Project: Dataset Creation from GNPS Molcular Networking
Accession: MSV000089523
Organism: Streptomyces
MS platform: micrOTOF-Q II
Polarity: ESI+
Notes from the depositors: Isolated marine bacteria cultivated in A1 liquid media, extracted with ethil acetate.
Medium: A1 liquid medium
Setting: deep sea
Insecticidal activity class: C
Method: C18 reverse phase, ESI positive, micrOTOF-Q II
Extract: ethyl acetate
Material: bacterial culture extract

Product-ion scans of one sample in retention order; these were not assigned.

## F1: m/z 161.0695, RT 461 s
strong (>30%): 108.043 115.049 116.050 117.154 118.050
medium (5-30%): 91.040 107.924 120.044 120.122 161.072

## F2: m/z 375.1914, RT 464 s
strong (>30%): 147.094 355.166 359.141 373.150
medium (5-30%): 94.057 97.063 105.067 107.054 130.061 135.087 243.150 259.122 277.150 281.068 285.103 289.120 313.098 315.108 340.096 341.129 356.133 358.128

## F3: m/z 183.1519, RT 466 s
strong (>30%): 91.055 95.084 97.025 100.024 104.053 105.063 107.053 109.040 109.105 110.091 113.061 114.069 115.046 121.040 127.051 135.047 138.124 156.078 168.086
medium (5-30%): 99.038 158.967 181.135

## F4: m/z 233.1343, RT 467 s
strong (>30%): 91.051 94.046 97.095 103.047 106.061 107.060 116.060 130.069 143.070 144.080 146.060 158.052
medium (5-30%): 98.056 101.034 108.050 114.052 119.081 120.077 122.039 129.070 160.060 170.100

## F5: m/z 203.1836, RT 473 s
strong (>30%): 90.035 91.048 95.080 103.061 104.059 105.066 106.077 109.098 115.048 117.062 120.043 123.079 130.054 201.114
medium (5-30%): 96.075 103.871 110.029 116.045 121.044 143.094 147.114 163.094

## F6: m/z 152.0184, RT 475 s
strong (>30%): 97.015 119.031 125.005 152.019
medium (5-30%): 95.061 111.019 120.059 124.007 126.101 136.074 138.074

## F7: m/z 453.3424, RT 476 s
strong (>30%): 435.333 453.340
medium (5-30%): 110.058 114.089 115.062 120.046 289.143 322.085 322.238 350.159 392.133 433.162 435.180 436.332 437.241 451.183
weak (<5%): 291.118 308.093 333.124 365.156 422.159 434.241

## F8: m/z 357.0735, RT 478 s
strong (>30%): 120.045 138.022 257.057 275.066 355.157
medium (5-30%): 93.059 106.067 107.049 110.064 130.066 132.044 258.053 268.102 293.132 314.156 315.143 321.110 325.116 338.123 339.124 340.148 341.123

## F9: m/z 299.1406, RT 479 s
strong (>30%): 130.066 267.106 282.125 283.114
medium (5-30%): 94.060 98.062 103.048 104.048 105.060 106.072 109.072 113.073 115.051 132.043 168.075 264.087 268.113 273.146 274.168 281.138 284.134 297.138

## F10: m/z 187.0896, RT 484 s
strong (>30%): 89.031 111.042 115.052 116.047
medium (5-30%): 91.046 92.060 95.082 99.025 102.068 102.880 104.021 105.032 106.057 107.090 107.955 120.051 125.087 130.058 132.057 134.055 146.088 157.072

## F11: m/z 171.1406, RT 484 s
strong (>30%): 91.047 102.086 109.123 111.080
medium (5-30%): 100.068 107.072

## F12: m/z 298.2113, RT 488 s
strong (>30%): 105.036 120.042 132.042 267.112 282.119 298.207
medium (5-30%): 92.045 97.003 109.084 112.071 115.047 117.059 130.068 131.071 133.102 143.075 146.061 268.101 279.136 280.128 281.132 283.084

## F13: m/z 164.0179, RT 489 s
strong (>30%): 103.052 105.068 106.072 118.036 130.065
medium (5-30%): 89.037 94.063 96.077 96.990 102.037 104.048 106.994 108.071 120.097 132.015
weak (<5%): 90.991 104.972 132.129

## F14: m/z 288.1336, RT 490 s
strong (>30%): 120.043 125.068 286.142
medium (5-30%): 95.059 98.056 105.060 117.068 118.063 128.061 130.067 132.044 133.042 143.073 150.081 153.076 259.114 268.103 269.157 270.119 272.086 285.168 286.037

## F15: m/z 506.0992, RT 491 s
strong (>30%): 506.103
medium (5-30%): 122.070 313.119 471.149 473.164 489.146 503.190 504.160
weak (<5%): 97.062 280.088 299.101 300.128 304.123 316.144 319.062 336.110 375.167 440.180 459.158 487.206 490.165 491.167

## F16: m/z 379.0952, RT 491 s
strong (>30%): 377.152 379.097
medium (5-30%): 120.043 121.070 130.062 135.086 269.084 271.088 272.092 297.103 299.079 300.096 318.123 336.127 343.105 344.127 345.117 359.117 360.112 361.086 362.091 377.235

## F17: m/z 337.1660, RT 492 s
strong (>30%): 337.165
medium (5-30%): 130.065
weak (<5%): 97.074 103.055 106.064 107.059 108.075 109.077 110.079 116.057 131.064 135.094 137.068 144.046 275.085 292.136 303.071 313.110 319.128 320.101 321.101 335.137

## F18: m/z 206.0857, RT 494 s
strong (>30%): 103.052 104.053 105.054 115.054 117.054 118.062 130.058
medium (5-30%): 91.053 92.053 93.057 106.053 106.990 109.058 112.037 116.046 121.010 121.075 131.068 132.079 133.059 135.083 144.042

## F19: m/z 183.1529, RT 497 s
strong (>30%): 93.060 94.066 95.048 99.042 103.054 104.053 105.084 107.056 108.080 109.094 113.044 114.060 121.086 138.123 140.065 144.070 167.062 168.074
medium (5-30%): 101.091 108.925 112.856 126.139

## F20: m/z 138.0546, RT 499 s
strong (>30%): 92.045 120.043
medium (5-30%): 121.048
weak (<5%): 93.047 110.062

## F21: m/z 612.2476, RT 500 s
strong (>30%): 366.140 402.110 420.127 443.135
medium (5-30%): 288.142 305.132 310.103 313.128 314.143 323.115 325.143 327.164 348.135 362.133 367.137 368.115 370.132 376.124 385.179 403.120 444.139 610.223

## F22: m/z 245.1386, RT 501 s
strong (>30%): 103.052 120.079
medium (5-30%): 91.051 98.054 104.058 121.083 125.069 153.067 154.074
weak (<5%): 97.041 99.055 102.043 105.071 106.063 112.029 118.060 119.072 126.070 131.049 137.069 155.073 217.137

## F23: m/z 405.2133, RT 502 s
strong (>30%): 388.188 405.212
medium (5-30%): 347.183 362.205 389.185
weak (<5%): 120.042 162.050 254.139 270.084 297.091 299.102 300.110 326.092 345.167 346.171 363.200 372.102 373.159 386.090 387.106 390.175 403.140

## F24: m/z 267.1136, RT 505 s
strong (>30%): 91.051 97.073 102.057 105.051 106.035 107.071 110.051 118.059 120.039 121.066 128.054 129.056 130.058 130.120 137.052 153.144 166.952 247.073 249.100 251.140 265.122 267.112

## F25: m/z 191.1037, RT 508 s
strong (>30%): 91.059 103.050 104.047 105.070 106.056 117.060 118.056 119.067 121.096 128.054 133.089
medium (5-30%): 92.037 102.051 109.032 109.960 115.046 132.084 143.085 144.069 145.073 148.079 161.098

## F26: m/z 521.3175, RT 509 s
strong (>30%): 295.187 521.310
medium (5-30%): 122.066 123.078 277.150 283.112 296.189 485.301 486.284 501.268 502.272 503.310 519.172 519.299
weak (<5%): 110.102 119.088 293.157 317.132 360.133 503.118 504.278 505.296

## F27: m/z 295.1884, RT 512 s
strong (>30%): 98.006 104.044 105.061 109.080 149.028 151.114 263.091 267.123 275.084 277.089 277.157 278.082 279.121 293.174
medium (5-30%): 108.076 118.075 124.022 127.072 131.060 144.057 259.215 280.083

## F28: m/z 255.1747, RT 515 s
strong (>30%): 130.120
medium (5-30%): 95.094 97.060 98.058 99.073 104.066 105.048 109.039 110.092 111.042 112.107 115.047 117.065 118.063 119.058 120.048 121.095 124.069 135.119 136.074 141.104 237.153

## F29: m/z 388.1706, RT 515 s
strong (>30%): 388.169
medium (5-30%): 386.201
weak (<5%): 91.048 94.056 105.068 107.069 108.077 109.094 110.078 111.025 118.062 130.064 131.070 134.084 135.090 136.016 257.090 258.108 276.114 284.126 369.164 372.191

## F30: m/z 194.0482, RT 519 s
strong (>30%): 107.078 108.076 109.075 117.054 120.039 134.101
medium (5-30%): 91.049 92.970 94.058 95.052 96.064 104.046 105.033 118.043 119.071 121.067 122.065 123.088 125.056 130.088 137.069 148.034
